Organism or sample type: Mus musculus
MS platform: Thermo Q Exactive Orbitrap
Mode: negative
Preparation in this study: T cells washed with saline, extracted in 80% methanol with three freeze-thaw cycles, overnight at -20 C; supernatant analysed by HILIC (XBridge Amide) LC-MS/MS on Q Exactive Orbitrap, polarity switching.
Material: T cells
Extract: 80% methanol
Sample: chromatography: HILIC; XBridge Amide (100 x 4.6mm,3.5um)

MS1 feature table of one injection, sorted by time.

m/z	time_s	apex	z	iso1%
87.020	110	1.6e5	-	-
192.067	110	9.2e4	-	-
162.056	110	8.7e4	-	-
139.015	110	7.9e4	-	-
123.009	110	6.1e4	-	-
211.921	110	5.8e4	-	-
112.052	110	5.1e4	-	-
113.061	110	4.9e4	-	-
173.072	110	4.4e4	-	-
138.067	110	4.2e4	-	-
144.030	110	4.0e4	-	-
154.070	110	3.7e4	-	-
85.066	110	3.4e4	-	-
253.809	110	3.1e4	-	-
118.023	110	2.9e4	-	-
132.954	110	2.9e4	-	-
243.062	110	2.8e4	-	-
92.975	112	1.2e5	-	-
124.004	112	1.1e5	-	-
217.119	112	4.9e4	-	-
162.020	112	3.8e4	-	-
132.067	112	3.3e4	-	-
250.982	112	3.0e4	-	-
152.072	112	2.9e4	-	-
123.045	114	2.7e5	1	17
167.046	114	8.7e4	-	-
119.031	114	5.0e4	-	-
94.972	114	4.4e4	-	-
130.108	114	3.2e4	-	-
253.093	115	1.7e5	-	-
143.046	115	7.7e4	-	-
170.057	115	3.8e4	-	-
246.146	115	3.1e4	-	-
112.023	117	9.8e4	-	-
89.016	117	7.9e4	-	-
182.057	117	6.3e4	-	-
170.046	117	4.1e4	-	-
199.170	117	3.5e4	-	-
184.061	117	3.5e4	-	-
174.089	117	3.5e4	-	-
165.031	117	2.6e4	-	-
89.027	119	2.9e5	1	13
145.051	119	1.5e5	-	-
131.076	119	5.8e4	-	-
173.101	119	5.0e4	-	-
180.078	119	4.9e4	-	-
94.030	119	4.9e4	-	-
168.066	119	2.7e4	-	-
113.036	120	1.7e5	-	-
111.009	120	6.9e4	-	-
178.051	120	6.6e4	-	-
208.073	120	5.5e4	-	-
161.036	120	4.6e4	-	-
151.024	120	4.5e4	-	-
179.094	120	4.5e4	-	-
111.056	120	4.5e4	-	-
199.072	120	4.4e4	-	-
119.025	120	3.4e4	-	-
119.947	120	2.8e4	-	-
192.088	120	2.7e4	-	-
118.041	120	2.6e4	-	-
153.067	122	3.9e5	-	-
183.077	122	3.7e5	1	11
122.033	122	2.3e5	-	-
144.041	122	1.4e5	-	-
130.097	122	1.1e5	-	-
115.059	122	5.0e4	-	-
193.062	122	3.8e4	-	-
176.035	122	3.1e4	-	-
217.062	122	3.1e4	-	-
285.145	122	2.6e4	-	-
127.051	124	4.7e5	1	8
187.072	124	1.5e5	-	-
146.997	124	8.7e4	-	-
130.109	124	4.2e4	-	-
144.078	124	3.2e4	-	-
223.109	124	3.0e4	-	-
130.104	125	1.4e5	-	-
189.067	125	1.1e5	-	-
150.056	125	9.6e4	-	-
260.161	125	8.2e4	-	-
156.078	125	4.4e4	-	-
152.035	125	4.3e4	-	-
293.175	125	3.2e4	-	-
184.134	127	5.6e4	-	-
168.114	127	4.5e4	-	-
172.040	129	3.5e4	-	-
89.047	130	1.4e5	-	-
171.077	130	8.5e4	-	-
124.051	130	5.3e4	-	-
89.034	132	9.9e4	-	-
119.031	132	7.1e4	-	-
198.840	132	5.4e4	-	-
203.083	132	4.3e4	-	-
183.041	132	2.9e4	-	-
159.056	132	2.8e4	-	-
127.001	134	1.1e5	-	-
151.088	134	3.9e4	-	-
209.093	134	3.7e4	-	-
222.884	134	2.8e4	-	-
168.836	134	2.8e4	-	-
160.911	136	5.7e4	-	-
62.021	136	4.5e4	-	-
271.130	136	3.3e4	-	-
96.987	136	3.1e4	-	-
119.041	136	3.0e4	-	-
179.046	136	2.9e4	-	-
134.895	137	3.6e5	-	-
163.015	137	6.1e4	-	-
156.998	137	5.4e4	-	-
161.057	137	3.3e4	-	-
206.093	137	2.8e4	-	-
129.777	137	2.7e4	-	-
157.062	139	1.5e5	-	-
164.064	139	3.6e4	-	-
137.072	139	2.9e4	-	-
184.038	139	2.8e4	-	-
163.051	139	2.8e4	-	-
101.035	141	2.4e5	-	-
129.092	141	5.8e4	-	-
154.070	141	4.0e4	-	-
86.008	141	4.0e4	-	-
119.947	141	3.4e4	-	-
213.186	141	3.3e4	-	-
155.071	141	3.0e4	-	-
178.062	142	3.5e4	-	-
170.082	144	4.5e4	-	-
116.058	144	2.7e4	-	-
130.128	146	2.5e5	-	-
223.020	146	7.1e4	-	-
116.080	146	3.4e4	-	-
131.054	146	3.0e4	-	-
130.243	147	2.2e5	-	-
129.931	147	1.6e5	-	-
89.113	147	1.5e5	-	-
96.970	147	1.3e5	-	-
88.936	147	1.1e5	-	-
116.203	147	7.7e4	-	-
212.090	147	5.0e4	-	-
135.066	147	3.2e4	-	-
129.075	147	3.0e4	-	-
130.046	149	2.4e5	-	-
130.126	149	2.0e5	-	-
116.068	149	1.7e5	-	-
129.051	149	6.8e4	-	-
172.958	149	3.1e4	-	-
169.087	149	2.8e4	-	-
119.070	151	3.0e4	-	-
156.001	152	5.0e4	-	-
116.068	154	1.6e5	-	-
201.026	154	8.9e4	-	-
98.967	154	5.0e4	-	-
91.031	154	3.3e4	-	-
132.057	154	2.8e4	-	-
89.047	156	1.7e5	-	-
116.105	156	8.2e4	-	-
112.999	156	6.9e4	-	-
120.067	156	4.0e4	-	-
66.018	157	2.9e4	-	-
131.035	159	2.0e5	-	-
239.067	159	1.0e5	-	-
119.031	159	6.6e4	-	-
462.205	159	4.8e4	-	-
143.021	159	4.2e4	-	-
120.038	161	4.5e5	-	-
421.227	161	1.7e5	-	-
89.002	161	1.5e5	-	-
571.261	161	1.1e5	-	-
127.001	161	7.9e4	-	-
465.305	161	7.6e4	-	-
317.139	161	5.2e4	-	-
226.995	161	4.8e4	-	-
104.043	161	3.3e4	-	-
293.179	162	2.7e5	-	-
283.118	162	1.7e5	-	-
315.011	162	9.0e4	-	-
273.127	162	8.7e4	-	-
535.282	162	6.0e4	-	-
239.077	162	4.5e4	-	-
172.062	162	3.2e4	-	-
105.989	164	2.2e5	-	-
309.174	164	1.9e5	-	-
98.949	164	1.2e5	-	-
312.973	164	9.4e4	-	-
279.163	164	7.4e4	-	-
489.277	164	7.0e4	-	-
291.091	164	6.7e4	-	-
116.077	164	6.2e4	-	-
170.833	164	4.1e4	-	-
654.307	164	4.0e4	-	-
200.129	164	3.3e4	-	-
94.981	164	3.2e4	-	-
92.035	166	3.6e5	-	-
130.105	166	9.7e4	-	-
353.201	166	8.6e4	-	-
89.034	166	6.7e4	-	-
475.262	166	6.1e4	-	-
404.219	166	4.4e4	-	-
60.020	166	4.1e4	-	-
142.041	166	3.5e4	-	-
